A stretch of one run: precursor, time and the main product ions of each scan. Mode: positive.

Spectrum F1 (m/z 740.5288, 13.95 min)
#M/Z,relative abundance
71.044,2
95.087,4
109.101,4
121.103,3
123.117,5
135.115,2
137.135,4
147.116,2
151.148,2
161.131,3
175.149,3
184.073,86
185.073,3
186.079,3
199.147,3
263.237,4
265.249,2
267.268,4
306.276,5
307.274,2
308.293,2
310.314,2
313.269,3
337.273,5
339.287,3
341.306,4
361.277,3
480.347,2
599.501,6
600.494,3
601.518,15
602.530,2
603.534,100
604.538,3
697.454,2
737.614,2

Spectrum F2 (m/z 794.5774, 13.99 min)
#M/Z,relative abundance
91.054,3
104.107,2
107.080,2
119.086,4
125.002,3
131.106,2
135.117,2
145.101,2
146.821,3
149.140,2
151.115,2
171.118,2
173.133,2
184.073,100
185.076,9
186.080,3
310.309,2
341.303,5
354.274,5
356.294,3
369.340,5
386.280,4
387.288,3
388.305,2
421.260,2
536.107,3
597.492,2
605.556,2
611.516,2
651.536,25
652.535,16
653.550,24
654.555,12
655.560,11
656.574,4
657.586,3

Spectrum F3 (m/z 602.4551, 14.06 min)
#M/Z,relative abundance
293.156,9
309.137,6
310.135,5
320.170,6
321.134,23
323.156,17
324.141,6
336.161,5
363.176,7
373.195,6
377.203,7
378.206,6
390.207,6
391.213,6
404.223,5
429.255,6
433.260,9
446.276,12
474.299,7
502.317,6
502.348,5
503.347,10
516.355,12
517.364,6
531.365,7
538.492,8
574.402,6
575.476,5
576.474,5
584.477,6
584.973,6
587.421,13
587.503,5
588.646,5
589.627,6
602.457,100

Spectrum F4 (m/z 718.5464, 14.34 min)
#M/Z,relative abundance
97.097,4
99.078,4
109.099,5
125.000,4
135.117,4
147.117,3
166.061,3
166.164,4
184.072,100
185.072,13
186.081,5
186.997,3
189.093,5
191.180,4
247.232,4
247.238,3
264.274,3
266.284,3
282.274,5
307.281,4
313.278,8
314.276,4
338.280,4
339.299,8
353.286,5
363.057,3
479.242,4
575.507,9
576.383,3
576.517,4
577.514,33
578.516,18
579.531,3
644.444,3
694.525,3
716.861,3

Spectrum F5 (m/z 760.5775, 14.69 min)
#M/Z,relative abundance
145.178,5
166.064,6
182.214,8
184.072,100
185.072,7
186.073,9
266.151,6
338.138,4
341.252,4
341.322,5
368.313,6
419.220,6
460.298,5
496.340,8
576.570,5
617.569,20
618.524,4
652.437,5
757.488,6
758.560,11
760.578,14

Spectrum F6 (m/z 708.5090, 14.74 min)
#M/Z,relative abundance
120.090,7
184.072,9
190.994,5
251.156,6
260.068,5
313.269,4
327.079,7
337.150,5
340.289,4
358.381,5
383.144,8
422.825,5
430.752,5
439.198,20
440.211,6
495.266,100
496.270,17
496.350,4
497.275,12
538.256,4
551.326,65
551.468,5
552.333,30
553.338,7
554.378,5
564.523,4
606.613,5
607.390,49
608.390,23
609.403,7
610.393,5
613.633,6
663.452,37
664.454,21
684.693,4
708.511,4

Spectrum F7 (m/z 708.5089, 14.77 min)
#M/Z,relative abundance
139.111,6
153.019,6
184.076,12
184.096,6
359.776,5
383.138,13
383.885,5
402.140,5
410.440,5
413.231,6
414.717,5
439.200,19
442.253,5
457.007,5
495.265,75
495.365,6
496.269,29
497.272,10
520.753,6
550.954,6
551.325,100
551.714,5
552.330,35
553.329,18
557.842,5
589.646,5
607.387,90
608.391,37
609.390,12
610.378,8
636.938,6
663.447,94
663.606,6
664.460,30
665.467,5
708.508,5

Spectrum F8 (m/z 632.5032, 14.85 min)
#M/Z,relative abundance
93.089,9
175.114,13
177.086,13
192.109,8
192.152,12
201.112,10
202.122,12
205.123,8
216.143,13
250.255,9
262.250,10
264.274,19
268.269,11
276.258,11
306.135,10
321.238,9
323.160,10
325.167,11
331.880,9
335.173,9
338.174,11
339.175,8
341.418,13
349.183,11
350.196,10
351.188,9
352.192,9
353.197,11
355.212,10
366.204,16
415.354,12
516.349,9
612.609,8
616.477,54
617.468,71
632.503,100

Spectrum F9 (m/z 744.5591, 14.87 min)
#M/Z,relative abundance
95.087,7
121.100,8
123.118,7
124.998,7
135.108,9
148.114,8
165.170,10
170.993,8
177.161,9
178.172,11
181.028,9
181.071,9
184.072,100
185.076,12
186.079,9
213.086,10
239.243,7
240.235,8
244.060,7
263.226,9
265.248,10
267.096,7
267.273,16
308.284,7
341.304,9
418.324,7
461.298,8
482.336,9
506.343,7
601.501,7
603.528,53
604.543,43
605.551,22
605.639,8
703.439,7
705.584,8

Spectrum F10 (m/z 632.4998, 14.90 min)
#M/Z,relative abundance
104.066,4
119.086,4
151.074,6
163.153,4
187.114,4
191.112,7
202.121,8
205.140,4
216.138,6
218.121,5
218.153,3
233.147,4
262.250,7
264.267,7
265.266,4
268.255,3
307.152,4
321.161,4
338.175,5
339.174,4
349.180,6
350.175,8
354.213,4
356.206,3
357.959,4
366.206,16
415.361,7
588.435,7
588.506,4
589.423,6
616.473,45
616.560,4
617.469,22
617.608,4
618.495,5
632.503,100

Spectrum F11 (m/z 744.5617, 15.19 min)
#M/Z,relative abundance
121.099,9
124.998,9
129.092,8
137.139,10
149.133,11
164.148,10
184.073,100
185.066,15
205.012,7
211.071,11
245.221,8
247.239,8
264.245,9
306.278,9
308.284,10
313.287,9
337.279,10
339.286,14
342.306,7
369.195,7
425.938,8
464.333,7
502.317,9
505.346,8
554.534,8
558.402,7
599.483,8
601.507,7
601.541,7
603.461,8
603.534,54
604.415,8
604.539,32
605.546,32
606.541,9
606.619,7

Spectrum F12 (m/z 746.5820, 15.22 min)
#M/Z,relative abundance
95.083,6
110.102,7
121.102,7
122.105,7
124.012,7
124.999,6
127.146,6
135.125,9
137.135,9
164.013,7
172.145,8
180.985,7
184.072,100
185.077,7
195.009,7
263.007,5
279.167,7
306.285,6
308.287,8
341.304,5
364.249,5
385.263,6
480.345,7
603.531,20
604.538,13
605.423,5
605.546,23
605.648,8
606.050,7
606.549,21
607.496,6
607.550,11
612.554,6
705.494,6
709.575,7
744.581,7

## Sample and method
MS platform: maXis
Preparation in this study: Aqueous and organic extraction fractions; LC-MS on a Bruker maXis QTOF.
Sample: run type: pooled QC
Project: Mouse dataset
